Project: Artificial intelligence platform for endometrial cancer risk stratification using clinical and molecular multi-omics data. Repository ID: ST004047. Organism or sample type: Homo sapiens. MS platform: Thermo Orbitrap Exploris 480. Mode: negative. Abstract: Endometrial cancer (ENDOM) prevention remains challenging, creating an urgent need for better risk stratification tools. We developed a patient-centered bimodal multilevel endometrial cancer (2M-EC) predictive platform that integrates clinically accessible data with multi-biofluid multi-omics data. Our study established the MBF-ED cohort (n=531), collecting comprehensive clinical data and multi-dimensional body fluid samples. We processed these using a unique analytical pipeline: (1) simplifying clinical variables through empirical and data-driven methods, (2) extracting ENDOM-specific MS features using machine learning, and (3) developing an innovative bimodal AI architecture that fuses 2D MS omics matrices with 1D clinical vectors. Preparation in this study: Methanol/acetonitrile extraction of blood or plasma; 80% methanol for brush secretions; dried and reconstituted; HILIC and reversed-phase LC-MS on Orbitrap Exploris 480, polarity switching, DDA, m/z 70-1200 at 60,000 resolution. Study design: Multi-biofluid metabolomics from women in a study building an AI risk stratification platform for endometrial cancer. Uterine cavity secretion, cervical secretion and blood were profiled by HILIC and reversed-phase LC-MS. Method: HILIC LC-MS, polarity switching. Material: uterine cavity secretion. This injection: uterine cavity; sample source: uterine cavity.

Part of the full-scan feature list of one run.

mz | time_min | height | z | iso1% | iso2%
224.023 | 1.95 | 2.0e7 | - | - | -
242.176 | 2.01 | 3.2e7 | 1 | 14 | 1
816.576 | 2.07 | 2.3e7 | 1 | 49 | -
742.539 | 2.07 | 1.4e7 | 1 | 47 | -
113.024 | 2.08 | 7.3e6 | 1 | 7 | -
89.024 | 2.09 | 7.8e6 | - | - | -
818.589 | 2.10 | 6.6e6 | - | - | -
113.024 | 2.16 | 7.5e6 | - | - | -
116.929 | 2.19 | 1.1e7 | - | - | -
117.056 | 2.20 | 1.6e7 | 1 | 6 | -
87.009 | 2.23 | 4.5e7 | - | - | -
792.530 | 2.25 | 7.1e6 | 1 | 53 | 39
92.928 | 2.29 | 1.1e7 | - | - | -
94.925 | 2.29 | 7.9e6 | - | - | -
228.028 | 2.30 | 1.0e7 | - | - | -
467.375 | 2.30 | 7.4e6 | 1 | 35 | 5
593.479 | 2.31 | 8.6e6 | 1 | 38 | -
181.000 | 2.31 | 8.4e6 | - | - | -
445.333 | 2.31 | 6.4e6 | 1 | 27 | -
134.895 | 2.34 | 1.1e7 | - | - | -
94.925 | 2.34 | 9.5e6 | - | - | -
92.928 | 2.37 | 1.5e7 | - | - | -
517.390 | 2.37 | 5.6e6 | 1 | 35 | -
353.161 | 2.38 | 2.3e7 | 1 | 20 | 3
269.091 | 2.44 | 9.3e6 | 1 | 11 | 32
92.928 | 2.51 | 1.1e7 | - | - | -
94.925 | 2.51 | 7.7e6 | - | - | -
122.976 | 2.58 | 1.1e7 | - | - | -
124.991 | 2.61 | 1.2e7 | - | - | -
134.895 | 2.61 | 1.2e7 | - | - | -
792.556 | 2.61 | 1.1e7 | 1 | 40 | -
92.928 | 2.61 | 9.7e6 | - | - | -
842.544 | 2.62 | 1.9e7 | - | - | -
844.562 | 2.62 | 1.6e7 | - | - | -
794.572 | 2.62 | 9.4e6 | 1 | 51 | -
846.562 | 2.62 | 7.1e6 | - | - | -
840.531 | 2.65 | 2.7e7 | 1 | 51 | -
845.566 | 2.65 | 7.9e6 | - | - | -
816.531 | 2.66 | 6.4e7 | 1 | 47 | -
766.539 | 2.66 | 4.3e7 | 1 | 48 | -
790.540 | 2.66 | 1.7e7 | 1 | 51 | -
843.549 | 2.66 | 9.6e6 | - | - | -
722.513 | 2.66 | 6.3e6 | - | - | -
764.524 | 2.67 | 6.0e6 | 1 | 41 | -
818.539 | 2.71 | 3.1e7 | 1 | 40 | -
111.020 | 2.72 | 2.9e7 | 1 | 5 | -
768.553 | 2.72 | 1.8e7 | 1 | 48 | -
820.555 | 2.73 | 1.4e7 | 1 | 45 | 33
770.569 | 2.73 | 9.0e6 | 1 | 44 | 18
124.991 | 2.74 | 7.5e6 | - | - | -
279.039 | 2.75 | 7.5e8 | 1 | 9 | 33
243.062 | 2.75 | 2.9e8 | 1 | 10 | 1
111.020 | 2.75 | 3.0e7 | 1 | 5 | -
200.056 | 2.75 | 1.0e7 | 1 | 13 | -
792.531 | 2.76 | 6.2e7 | 1 | 46 | 45
742.539 | 2.76 | 4.7e7 | 1 | 48 | 28
110.025 | 2.76 | 1.5e7 | - | - | -
92.928 | 2.85 | 8.8e6 | - | - | -
111.020 | 2.89 | 1.4e7 | - | - | -
92.025 | 2.91 | 7.8e6 | - | - | -
171.008 | 2.91 | 7.8e6 | 1 | 9 | 48
329.191 | 2.91 | 7.6e6 | 1 | 26 | -
281.055 | 2.91 | 6.5e6 | - | - | -
135.031 | 2.92 | 2.9e8 | 1 | 6 | -
92.928 | 2.93 | 1.8e7 | - | - | -
122.976 | 2.93 | 1.6e7 | - | - | -
124.991 | 2.94 | 2.9e7 | 1 | 2 | 5
345.231 | 2.94 | 1.4e7 | 1 | 23 | 39
89.024 | 2.95 | 5.7e6 | - | - | -
302.084 | 2.97 | 8.4e6 | - | - | -
304.055 | 2.99 | 8.3e6 | - | - | -
373.054 | 2.99 | 6.7e6 | - | - | -
302.066 | 3.01 | 1.5e9 | 1 | 10 | 33
134.047 | 3.01 | 3.7e7 | 1 | 5 | -
124.991 | 3.01 | 2.5e7 | - | - | -
266.090 | 3.01 | 5.7e6 | 1 | 16 | -
300.040 | 3.02 | 2.1e7 | - | - | -
126.905 | 3.04 | 2.6e7 | - | - | -
94.925 | 3.04 | 1.2e7 | - | - | -
226.012 | 3.04 | 8.3e6 | - | - | -
213.017 | 3.05 | 1.7e7 | 1 | 7 | 33
122.976 | 3.05 | 1.4e7 | - | - | -
204.067 | 3.05 | 1.1e7 | 1 | 10 | -
327.181 | 3.06 | 9.5e6 | 1 | 19 | -
89.024 | 3.07 | 7.9e6 | - | - | -
537.416 | 3.08 | 8.7e6 | - | - | -
92.928 | 3.10 | 1.5e7 | - | - | -
89.024 | 3.10 | 9.3e6 | - | - | -
353.160 | 3.15 | 8.4e7 | 1 | 19 | 3
177.128 | 3.15 | 5.6e6 | - | - | -
329.190 | 3.17 | 2.6e7 | 1 | 16 | 4
79.957 | 3.18 | 9.2e6 | - | - | -
106.981 | 3.18 | 7.6e6 | - | - | -
236.093 | 3.20 | 1.0e7 | 1 | 12 | -
89.024 | 3.20 | 1.0e7 | - | - | -
102.020 | 3.20 | 7.5e6 | - | - | -
267.124 | 3.22 | 6.0e6 | 1 | 13 | -
192.067 | 3.23 | 4.1e7 | 1 | 12 | -
311.223 | 3.23 | 9.1e6 | 1 | 18 | -
79.957 | 3.24 | 1.6e7 | - | - | -
